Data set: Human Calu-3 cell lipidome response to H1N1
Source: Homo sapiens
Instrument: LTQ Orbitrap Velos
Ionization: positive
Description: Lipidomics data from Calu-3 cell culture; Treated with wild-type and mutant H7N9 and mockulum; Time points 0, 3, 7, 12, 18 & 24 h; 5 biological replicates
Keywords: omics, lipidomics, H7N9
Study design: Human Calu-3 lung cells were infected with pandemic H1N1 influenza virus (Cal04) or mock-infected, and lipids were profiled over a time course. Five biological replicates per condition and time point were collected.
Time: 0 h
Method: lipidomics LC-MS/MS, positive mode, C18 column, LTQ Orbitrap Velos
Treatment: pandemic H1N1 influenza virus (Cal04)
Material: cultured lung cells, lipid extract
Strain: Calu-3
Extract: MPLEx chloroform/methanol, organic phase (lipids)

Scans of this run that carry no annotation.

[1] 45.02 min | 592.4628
* 104.1057 : 999
* 124.9981 : 38
* 184.0706 : 188
* 592.4610 : 428

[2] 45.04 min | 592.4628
* 280.1944 : 140
* 364.3427 : 485
* 451.4899 : 999
* 505.2422 : 89
* 515.3639 : 113
* 531.6216 : 99
* 532.4290 : 275
* 533.5773 : 142
* 534.6228 : 200
* 536.2931 : 88
* 557.2110 : 80
* 574.4984 : 720
* 575.4285 : 528
* 584.0418 : 410

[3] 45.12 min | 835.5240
* 184.0525 : 146
* 591.2656 : 150
* 635.2603 : 117
* 650.4976 : 262
* 655.2429 : 361
* 687.3524 : 151
* 748.5000 : 702
* 775.5627 : 132
* 776.6735 : 999
* 777.6139 : 177
* 791.5126 : 106
* 808.4880 : 118
* 817.6685 : 591
* 818.4087 : 365

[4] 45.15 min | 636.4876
* 183.9985 : 999
* 581.3079 : 254
* 594.3181 : 35
* 618.5640 : 59

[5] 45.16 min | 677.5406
* 184.0708 : 999
* 185.0743 : 283
* 186.0750 : 131

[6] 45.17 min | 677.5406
* 183.9621 : 999
* 184.9784 : 341
* 186.0122 : 170
* 659.6033 : 215

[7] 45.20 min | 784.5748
* 184.0777 : 459
* 437.3461 : 59
* 445.3920 : 65
* 446.3332 : 168
* 459.2546 : 72
* 460.3328 : 149
* 599.5708 : 114
* 601.7043 : 69
* 643.6387 : 173
* 699.7316 : 133
* 723.5630 : 93
* 725.6722 : 483
* 766.6295 : 999
* 767.4989 : 170

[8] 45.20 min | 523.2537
* 107.0477 : 424
* 108.0430 : 33
* 117.0682 : 42
* 131.0475 : 45
* 131.0837 : 137
* 133.0628 : 36
* 145.0627 : 44
* 159.0185 : 204
* 159.0781 : 999
* 215.0798 : 122

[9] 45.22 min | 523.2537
* 131.0670 : 76
* 141.0524 : 34
* 147.1228 : 30
* 159.0241 : 999
* 215.0331 : 457
* 253.1627 : 380
* 271.1870 : 31
* 465.4136 : 44
* 467.2513 : 52
* 505.4195 : 192

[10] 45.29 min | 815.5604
* 184.0440 : 655
* 376.1737 : 260
* 408.2540 : 397
* 469.3190 : 393
* 505.2984 : 289
* 545.2726 : 324
* 555.5892 : 431
* 597.5337 : 349
* 645.3026 : 331
* 724.9058 : 271
* 728.6102 : 240
* 755.8607 : 280
* 756.6028 : 501
* 797.5239 : 999

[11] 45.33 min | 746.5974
* 183.9700 : 999
* 364.2395 : 191
* 463.2784 : 30
* 547.3126 : 58
* 605.4965 : 44
* 703.4138 : 39
* 728.0199 : 34
* 728.6753 : 77
* 729.4764 : 33
* 746.6014 : 177

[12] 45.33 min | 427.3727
* 101.0584 : 546
* 111.0425 : 999
* 129.0528 : 561
* 147.0629 : 61
* 269.2063 : 49
* 324.3208 : 41
* 371.2527 : 246

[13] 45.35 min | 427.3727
* 111.1089 : 44
* 128.9848 : 152
* 269.0988 : 999
* 287.1592 : 246
* 371.3369 : 87
* 409.3614 : 528
* 410.3351 : 44

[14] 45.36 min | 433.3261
* 98.9830 : 999
* 149.0211 : 53
* 208.9503 : 254
* 210.9471 : 322
* 212.9441 : 40
* 320.9152 : 73
* 322.9117 : 55

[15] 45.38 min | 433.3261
* 141.0721 : 39
* 208.9374 : 90
* 210.8865 : 123
* 275.1820 : 71
* 289.0340 : 88
* 318.9542 : 148
* 320.8963 : 999
* 321.8671 : 36
* 322.9004 : 731
* 324.0408 : 37
* 415.2825 : 51

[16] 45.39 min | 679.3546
* 184.0697 : 808
* 185.0445 : 235
* 186.0406 : 298
* 537.1610 : 108
* 540.5479 : 89
* 581.5190 : 112
* 618.5446 : 85
* 621.4728 : 434
* 623.6866 : 104
* 642.7247 : 84
* 660.8389 : 262
* 661.5685 : 499
* 662.4868 : 999
* 671.2628 : 118

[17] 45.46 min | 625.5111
* 91.0532 : 591
* 93.0688 : 471
* 95.0844 : 999
* 97.1000 : 310
* 105.0686 : 538
* 107.0842 : 343
* 109.0999 : 579
* 119.0841 : 624
* 121.0996 : 471
* 131.0839 : 443
* 133.0994 : 408
* 135.1150 : 321
* 339.2848 : 630
* 625.5098 : 357

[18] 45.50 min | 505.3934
* 192.9756 : 133
* 299.2262 : 154
* 342.9463 : 121
* 411.2130 : 272
* 431.2850 : 169
* 445.3278 : 139
* 447.2431 : 127
* 469.5750 : 107
* 473.4567 : 121
* 479.3094 : 168
* 487.4465 : 791
* 488.2625 : 262
* 489.3407 : 145
* 497.0460 : 999

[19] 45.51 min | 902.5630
* 286.9918 : 999
* 485.4182 : 51
* 599.2688 : 72
* 639.5614 : 88
* 640.4916 : 31
* 647.3288 : 112
* 697.7081 : 44
* 717.7469 : 67
* 817.1288 : 90
* 817.7330 : 51
* 828.3829 : 32
* 843.4410 : 44
* 844.7528 : 42
* 884.7783 : 76

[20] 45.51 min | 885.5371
* 184.0706 : 999
* 185.0744 : 69
* 195.0009 : 35
* 269.2206 : 34
* 283.0153 : 158
* 285.0202 : 54
* 313.2693 : 55
* 339.2851 : 49
* 343.2567 : 49
* 369.2726 : 106
* 625.5090 : 308
* 731.5303 : 63

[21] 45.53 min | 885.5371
* 184.1535 : 118
* 282.9720 : 104
* 339.3731 : 52
* 369.2469 : 55
* 625.5112 : 999
* 626.2183 : 62
* 697.6866 : 59
* 720.5210 : 46
* 731.6394 : 198
* 793.5242 : 124
* 811.7804 : 58
* 866.9147 : 45
* 867.7897 : 232
* 868.7207 : 101

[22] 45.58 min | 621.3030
* 147.1148 : 168
* 215.1400 : 285
* 223.0486 : 389
* 225.0642 : 314
* 229.0957 : 228
* 271.2020 : 567
* 279.1107 : 428
* 295.1418 : 151
* 335.1726 : 244
* 377.0866 : 149
* 415.1743 : 562
* 433.1482 : 999
* 453.1167 : 320
* 509.1781 : 488

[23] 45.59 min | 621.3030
* 225.0558 : 88
* 241.1604 : 81
* 271.1876 : 180
* 279.1891 : 67
* 295.1665 : 85
* 335.2793 : 126
* 337.2836 : 80
* 351.2286 : 68
* 377.2497 : 43
* 415.2009 : 475
* 433.1388 : 605
* 453.1799 : 94
* 509.2292 : 388
* 565.3054 : 999

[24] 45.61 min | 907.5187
* 265.0046 : 43
* 283.0150 : 999
* 339.2847 : 75
* 625.5098 : 107
* 647.4916 : 156

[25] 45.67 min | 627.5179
* 200.0802 : 61
* 269.3055 : 39
* 270.2734 : 104
* 271.2804 : 46
* 288.2889 : 39
* 339.3308 : 430
* 340.2547 : 999
* 341.2796 : 659
* 343.2964 : 92
* 344.3447 : 57
* 361.2765 : 32
* 394.3783 : 41

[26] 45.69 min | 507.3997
* 253.0045 : 82
* 345.1629 : 82
* 423.0007 : 99
* 433.4571 : 72
* 447.2810 : 106
* 448.2278 : 120
* 449.2076 : 125
* 451.3001 : 120
* 464.1892 : 78
* 471.3790 : 160
* 472.3543 : 95
* 477.3985 : 152
* 489.4019 : 999
* 490.3947 : 353

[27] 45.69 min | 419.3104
* 109.0994 : 40
* 117.0680 : 51
* 123.1154 : 56
* 135.0781 : 49
* 135.9154 : 32
* 149.0213 : 999
* 247.2926 : 34
* 321.2389 : 30
* 353.8708 : 35

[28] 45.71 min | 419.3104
* 127.0809 : 525
* 149.0481 : 129
* 261.1098 : 37
* 275.1840 : 999
* 293.2388 : 388
* 383.4311 : 38
* 401.3550 : 130
* 402.3562 : 81

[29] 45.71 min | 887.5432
* 184.0704 : 999
* 185.0741 : 86
* 228.2453 : 50
* 228.9388 : 44
* 280.8611 : 43
* 286.0895 : 42
* 317.2742 : 40
* 317.3658 : 55
* 341.2020 : 42
* 535.3758 : 41
* 624.0303 : 51
* 627.5139 : 131
* 791.0673 : 48
* 799.3934 : 61

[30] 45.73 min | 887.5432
* 184.0857 : 69
* 343.2528 : 75
* 409.2675 : 72
* 579.4627 : 102
* 591.5568 : 78
* 603.4438 : 114
* 625.5945 : 70
* 626.7863 : 329
* 627.6689 : 999
* 827.6433 : 119
* 829.8921 : 70
* 851.9580 : 103
* 860.6320 : 140
* 869.7023 : 189

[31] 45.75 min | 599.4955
* 91.0531 : 197
* 93.0687 : 102
* 95.0844 : 353
* 105.0686 : 179
* 107.0841 : 102
* 109.0998 : 220
* 119.0840 : 253
* 121.0995 : 109
* 123.1152 : 117
* 133.0993 : 152
* 203.1765 : 183
* 239.2336 : 103
* 313.2694 : 999
* 599.4938 : 378

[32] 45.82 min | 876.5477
* 315.2946 : 257
* 494.6711 : 268
* 577.6298 : 226
* 591.2709 : 233
* 669.4614 : 338
* 754.2987 : 347
* 778.6116 : 513
* 789.5128 : 999
* 802.7435 : 220
* 817.2994 : 781
* 832.0240 : 365
* 832.6890 : 237
* 840.9833 : 225
* 857.7971 : 345

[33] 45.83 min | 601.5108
* 91.0533 : 99
* 93.0688 : 321
* 95.0844 : 999
* 97.1000 : 245
* 107.0842 : 243
* 109.0999 : 562
* 119.0841 : 117
* 121.0997 : 392
* 123.1153 : 287
* 133.0995 : 118
* 135.1150 : 300
* 137.1307 : 97
* 149.1305 : 170
* 163.1461 : 90

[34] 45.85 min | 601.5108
* 149.1337 : 300
* 151.1365 : 173
* 163.1821 : 306
* 245.2351 : 287
* 263.2243 : 909
* 265.3000 : 999
* 313.2383 : 202
* 314.3390 : 176
* 315.3588 : 245
* 319.3483 : 838
* 321.3175 : 803
* 527.5905 : 458
* 545.5056 : 342
* 583.4882 : 437

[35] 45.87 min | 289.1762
* 97.1288 : 185
* 104.9834 : 138
* 106.1269 : 579
* 135.1512 : 129
* 179.0521 : 120
* 204.9121 : 150
* 224.9247 : 129
* 229.2050 : 680
* 243.0580 : 217
* 253.0192 : 230
* 254.2515 : 164
* 261.1865 : 188
* 271.1379 : 999
* 272.1514 : 219

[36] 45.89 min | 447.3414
* 85.0542 : 205
* 99.0661 : 184
* 141.0584 : 999
* 148.9697 : 51
* 166.9881 : 36
* 288.2929 : 104
* 289.1216 : 905
* 307.1234 : 988

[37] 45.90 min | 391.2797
* 137.0805 : 246
* 148.9490 : 262
* 205.1528 : 131
* 235.1127 : 201
* 279.1275 : 696
* 293.0803 : 312
* 303.1424 : 222
* 309.1813 : 220
* 311.1960 : 276
* 319.1220 : 264
* 334.2392 : 184
* 335.2090 : 172
* 355.2393 : 999
* 373.2838 : 963

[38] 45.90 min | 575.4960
* 93.0688 : 106
* 95.0845 : 586
* 97.1001 : 274
* 107.0842 : 108
* 109.0999 : 360
* 111.1155 : 118
* 121.0997 : 337
* 123.1154 : 214
* 135.1151 : 318
* 137.1307 : 125
* 149.1305 : 161
* 237.2180 : 143
* 265.2491 : 141
* 575.4959 : 999

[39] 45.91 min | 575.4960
* 149.0899 : 211
* 219.2470 : 247
* 237.1845 : 714
* 239.1930 : 230
* 247.1705 : 145
* 263.2132 : 215
* 265.2249 : 827
* 293.2823 : 152
* 313.2477 : 617
* 319.3229 : 309
* 321.2337 : 371
* 339.2720 : 999
* 501.4917 : 319
* 557.4599 : 195

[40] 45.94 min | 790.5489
* 184.0258 : 548
* 524.5237 : 132
* 591.5001 : 296
* 605.6050 : 800
* 607.8663 : 135
* 649.6517 : 879
* 670.3763 : 153
* 688.5405 : 180
* 728.7446 : 230
* 730.6552 : 263
* 731.6392 : 423
* 747.4852 : 328
* 772.6635 : 999
* 773.7948 : 299

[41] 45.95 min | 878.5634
* 120.9746 : 44
* 124.9403 : 44
* 133.9782 : 44
* 155.0207 : 41
* 184.0707 : 999
* 220.1245 : 52
* 226.9164 : 49
* 286.9863 : 202
* 301.2704 : 48
* 744.0521 : 50
* 768.6942 : 57
* 819.6227 : 79

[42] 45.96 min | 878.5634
* 286.9845 : 401
* 477.3167 : 224
* 486.2906 : 146
* 509.2578 : 113
* 553.2885 : 137
* 651.2837 : 126
* 686.9813 : 118
* 691.8831 : 165
* 693.8022 : 135
* 714.6648 : 128
* 817.7408 : 207
* 819.6221 : 999
* 860.6589 : 254
* 861.8810 : 267

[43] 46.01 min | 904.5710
* 286.9966 : 999
* 599.6838 : 176
* 625.5143 : 282
* 626.5541 : 197
* 627.8010 : 184
* 718.7388 : 117
* 767.6346 : 107
* 832.7950 : 128
* 845.7281 : 162
* 860.5431 : 111
* 873.1185 : 154
* 879.5562 : 112
* 886.5267 : 408
* 887.7467 : 165

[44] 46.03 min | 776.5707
* 184.0217 : 360
* 504.4135 : 328
* 522.3714 : 999
* 591.6318 : 33
* 717.4385 : 33
* 758.5464 : 147

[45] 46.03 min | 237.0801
* 116.9666 : 999
* 134.9769 : 102
* 195.0334 : 657

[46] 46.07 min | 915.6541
* 469.2932 : 999
* 470.0403 : 33
* 481.2449 : 32
* 483.3405 : 46
* 619.4824 : 47
* 649.4424 : 32
* 770.7085 : 40
* 786.9736 : 52
* 811.5576 : 45
* 856.5880 : 50
* 879.5448 : 136
* 896.8695 : 57
* 897.9326 : 61
* 907.7611 : 60

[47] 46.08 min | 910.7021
* 184.0706 : 271
* 283.0149 : 999
* 284.0184 : 424
* 285.0193 : 499
* 286.0233 : 80
* 339.2887 : 34
* 340.2895 : 57
* 341.2908 : 37
* 626.5062 : 44
* 627.5124 : 39
* 628.5198 : 88
* 648.4921 : 80
* 649.4934 : 64
* 650.5033 : 150

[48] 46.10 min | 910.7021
* 282.9721 : 168
* 283.9893 : 45
* 285.0487 : 63
* 626.5895 : 60
* 627.7116 : 57
* 628.6216 : 59
* 647.6030 : 64
* 648.5153 : 348
* 649.5527 : 403
* 650.4991 : 999
* 651.6062 : 43
* 668.5574 : 57

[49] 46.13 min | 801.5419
* 184.0130 : 999
* 219.1472 : 670
* 305.9429 : 159
* 533.3102 : 202
* 628.9554 : 160
* 656.4194 : 115
* 739.8630 : 222
* 742.6097 : 493
* 745.2815 : 325
* 754.3948 : 153
* 758.6088 : 160
* 772.4546 : 113
* 783.5913 : 861
* 784.3486 : 376

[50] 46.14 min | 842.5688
* 184.0706 : 625
* 250.2492 : 83
* 262.2491 : 999
* 280.2597 : 119
* 500.4728 : 43
* 502.4927 : 45
* 518.4854 : 82

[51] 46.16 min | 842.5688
* 262.2936 : 398
* 487.5020 : 76
* 488.6966 : 45
* 500.5507 : 972
* 513.1823 : 77
* 518.6135 : 999
* 524.5372 : 55
* 582.9906 : 73
* 680.6265 : 719
* 681.4415 : 71
* 691.5514 : 50
* 783.6090 : 71
* 785.3069 : 47
* 824.6979 : 109

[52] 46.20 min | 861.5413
* 523.2780 : 410
* 579.4641 : 315
* 601.7537 : 636
* 633.5875 : 396
* 661.6833 : 294
* 676.7736 : 333
* 741.6547 : 345
* 774.6080 : 248
* 776.5829 : 707
* 801.5642 : 295
* 802.5890 : 438
* 816.4313 : 447
* 825.6638 : 271
* 843.7896 : 999

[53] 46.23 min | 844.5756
* 136.1123 : 58
* 184.0708 : 999
* 188.9659 : 56
* 194.9981 : 99
* 219.1720 : 83
* 262.2512 : 102
* 263.2505 : 93
* 305.0433 : 61
* 328.9848 : 76
* 360.7539 : 73
* 387.7039 : 82
* 447.5448 : 72
* 533.5090 : 73
* 648.0669 : 64

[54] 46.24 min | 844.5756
* 184.0412 : 120
* 345.1041 : 43
* 562.8032 : 59
* 659.7153 : 999
* 661.3325 : 65
* 671.8081 : 51
* 672.6042 : 88
* 682.8473 : 48
* 743.5831 : 79
* 784.6345 : 67
* 785.5839 : 54
* 787.8971 : 53
* 788.6584 : 283
* 826.6682 : 168

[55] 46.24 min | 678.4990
* 184.0669 : 999
* 184.9991 : 197
* 249.1801 : 65
* 281.2182 : 79
* 310.9583 : 68
* 397.7126 : 80
* 492.5483 : 85
* 519.7009 : 70
* 555.4062 : 61
* 583.3973 : 147
* 620.1512 : 103
* 622.3136 : 100
* 650.4086 : 106
* 661.8232 : 79

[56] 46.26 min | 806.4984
* 152.0050 : 641
* 219.1716 : 535
* 241.1535 : 447
* 370.1697 : 999
* 588.3339 : 350
* 806.4984 : 798

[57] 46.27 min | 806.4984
* 241.1059 : 83
* 370.1868 : 512
* 588.3787 : 999

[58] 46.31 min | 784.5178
* 184.0780 : 259
* 294.2072 : 84
* 334.1474 : 136
* 437.2627 : 171
* 565.3167 : 70
* 681.3011 : 140
* 715.7706 : 315
* 721.8116 : 107
* 766.8279 : 582
* 769.6660 : 999
* 780.5891 : 229

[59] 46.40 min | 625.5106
* 91.0531 : 324
* 93.0687 : 265
* 95.0844 : 495
* 97.0998 : 189
* 105.0686 : 275
* 107.0842 : 235
* 109.0998 : 277
* 119.0840 : 346
* 121.0995 : 409
* 133.0994 : 246
* 135.1149 : 256
* 203.1765 : 241
* 339.2847 : 999
* 625.5097 : 382

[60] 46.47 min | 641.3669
* 227.2334 : 121
* 248.0977 : 137
* 381.2596 : 78
* 473.4388 : 83
* 484.3931 : 84
* 509.3713 : 203
* 517.5200 : 999
* 518.3430 : 203
* 525.1945 : 115
* 584.2785 : 75
* 597.1685 : 72
* 622.4597 : 84
* 623.7053 : 294
* 624.5777 : 113
